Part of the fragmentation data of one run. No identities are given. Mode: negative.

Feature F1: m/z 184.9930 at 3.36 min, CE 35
VERY STRONG (> 50 %): 60.992 / 114.957
WEAK (≤ 5 %): 51.051 / 86.962 / 87.008 / 97.065

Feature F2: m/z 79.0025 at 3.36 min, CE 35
VERY STRONG (> 50 %): 60.992
WEAK (≤ 5 %): 58.992 / 65.302 / 75.895 / 77.104 / 78.999

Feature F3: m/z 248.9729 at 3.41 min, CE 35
VERY STRONG (> 50 %): 248.973
MEDIUM (5–20 %): 60.992 / 91.019 / 91.076 / 137.024
WEAK (≤ 5 %): 51.067 / 56.071 / 61.928 / 71.888 / 91.081

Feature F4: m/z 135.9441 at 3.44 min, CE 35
VERY STRONG (> 50 %): 109.941 / 135.944
MEDIUM (5–20 %): 93.045
WEAK (≤ 5 %): 80.964 / 91.075 / 91.079 / 93.034

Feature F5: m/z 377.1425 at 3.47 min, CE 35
VERY STRONG (> 50 %): 166.054
WEAK (≤ 5 %): 53.101 / 55.382 / 64.831 / 71.392 / 91.077 / 199.562 / 214.543 / 216.752

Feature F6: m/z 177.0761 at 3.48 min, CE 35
VERY STRONG (> 50 %): 73.028
STRONG (20–50 %): 159.065 / 177.076
MEDIUM (5–20 %): 62.966 / 134.126

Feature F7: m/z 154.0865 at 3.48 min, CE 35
VERY STRONG (> 50 %): 154.087
STRONG (20–50 %): 95.049 / 111.044 / 127.075
MEDIUM (5–20 %): 73.024 / 84.051

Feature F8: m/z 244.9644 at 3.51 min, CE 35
VERY STRONG (> 50 %): 60.992 / 166.054
STRONG (20–50 %): 57.033 / 87.007 / 91.077

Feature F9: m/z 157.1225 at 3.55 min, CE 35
VERY STRONG (> 50 %): 157.123
MEDIUM (5–20 %): 113.060
WEAK (≤ 5 %): 87.008 / 91.080 / 95.049 / 113.096

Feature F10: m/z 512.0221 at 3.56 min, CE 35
VERY STRONG (> 50 %): 60.992
WEAK (≤ 5 %): 79.003 / 88.027 / 91.077 / 247.959

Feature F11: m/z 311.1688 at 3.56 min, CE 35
VERY STRONG (> 50 %): 311.169
MEDIUM (5–20 %): 60.992 / 91.079 / 159.111 / 183.011

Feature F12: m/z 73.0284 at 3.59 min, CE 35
VERY STRONG (> 50 %): 73.028
WEAK (≤ 5 %): 57.665 / 61.419 / 63.780 / 64.807

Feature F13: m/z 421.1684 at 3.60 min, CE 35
VERY STRONG (> 50 %): 166.054
MEDIUM (5–20 %): 91.077 / 267.248
WEAK (≤ 5 %): 60.923 / 85.089 / 157.120 / 237.110

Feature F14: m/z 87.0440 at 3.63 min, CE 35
VERY STRONG (> 50 %): 87.044
WEAK (≤ 5 %): 59.932 / 84.963

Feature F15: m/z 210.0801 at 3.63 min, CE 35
VERY STRONG (> 50 %): 166.054
MEDIUM (5–20 %): 79.956

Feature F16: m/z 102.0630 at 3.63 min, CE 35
VERY STRONG (> 50 %): 60.992 / 102.063
MEDIUM (5–20 %): 57.033
WEAK (≤ 5 %): 54.014 / 91.077

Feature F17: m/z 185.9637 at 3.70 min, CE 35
VERY STRONG (> 50 %): 60.992 / 115.960
STRONG (20–50 %): 61.995 / 91.077 / 114.957

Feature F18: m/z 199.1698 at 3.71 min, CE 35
VERY STRONG (> 50 %): 128.996 / 199.170
STRONG (20–50 %): 68.995
MEDIUM (5–20 %): 58.993 / 146.987 / 155.108
WEAK (≤ 5 %): 59.067 / 61.987 / 135.043 / 137.097 / 155.072

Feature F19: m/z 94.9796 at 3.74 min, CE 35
VERY STRONG (> 50 %): 76.969
STRONG (20–50 %): 94.979

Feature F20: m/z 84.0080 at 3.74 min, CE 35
VERY STRONG (> 50 %): 52.968 / 54.124 / 55.838 / 64.059 / 68.834

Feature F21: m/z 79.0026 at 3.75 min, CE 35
VERY STRONG (> 50 %): 60.992
WEAK (≤ 5 %): 58.993 / 78.999

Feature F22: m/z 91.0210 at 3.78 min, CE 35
VERY STRONG (> 50 %): 74.990
STRONG (20–50 %): 91.021
MEDIUM (5–20 %): 59.013 / 75.961
WEAK (≤ 5 %): 71.013 / 72.992 / 89.023

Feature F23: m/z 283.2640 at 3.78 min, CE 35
VERY STRONG (> 50 %): 283.264
WEAK (≤ 5 %): 91.078 / 133.970

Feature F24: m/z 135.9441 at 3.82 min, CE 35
VERY STRONG (> 50 %): 109.941 / 135.944
MEDIUM (5–20 %): 93.045
WEAK (≤ 5 %): 80.964 / 91.075 / 93.034

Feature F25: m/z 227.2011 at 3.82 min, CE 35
VERY STRONG (> 50 %): 227.202
WEAK (≤ 5 %): 57.033

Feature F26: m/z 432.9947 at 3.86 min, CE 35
VERY STRONG (> 50 %): 60.992
WEAK (≤ 5 %): 91.078

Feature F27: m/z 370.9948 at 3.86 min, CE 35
VERY STRONG (> 50 %): 60.992
WEAK (≤ 5 %): 91.078 / 166.054

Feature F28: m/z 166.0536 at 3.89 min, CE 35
VERY STRONG (> 50 %): 166.054
STRONG (20–50 %): 79.956
WEAK (≤ 5 %): 68.995 / 80.964

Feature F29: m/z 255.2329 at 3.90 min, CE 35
VERY STRONG (> 50 %): 255.233
WEAK (≤ 5 %): 91.077

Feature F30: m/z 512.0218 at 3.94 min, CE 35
VERY STRONG (> 50 %): 60.992
WEAK (≤ 5 %): 91.076 / 91.081 / 181.059 / 218.159 / 332.933 / 378.730

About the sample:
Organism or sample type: Mus musculus
Mass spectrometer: Thermo Q Exactive Orbitrap
Material: primary NK cells from spleen
Treatment: IL-2 and IL-15 stimulation
Project: Primary human and mouse NK cell metabolomics
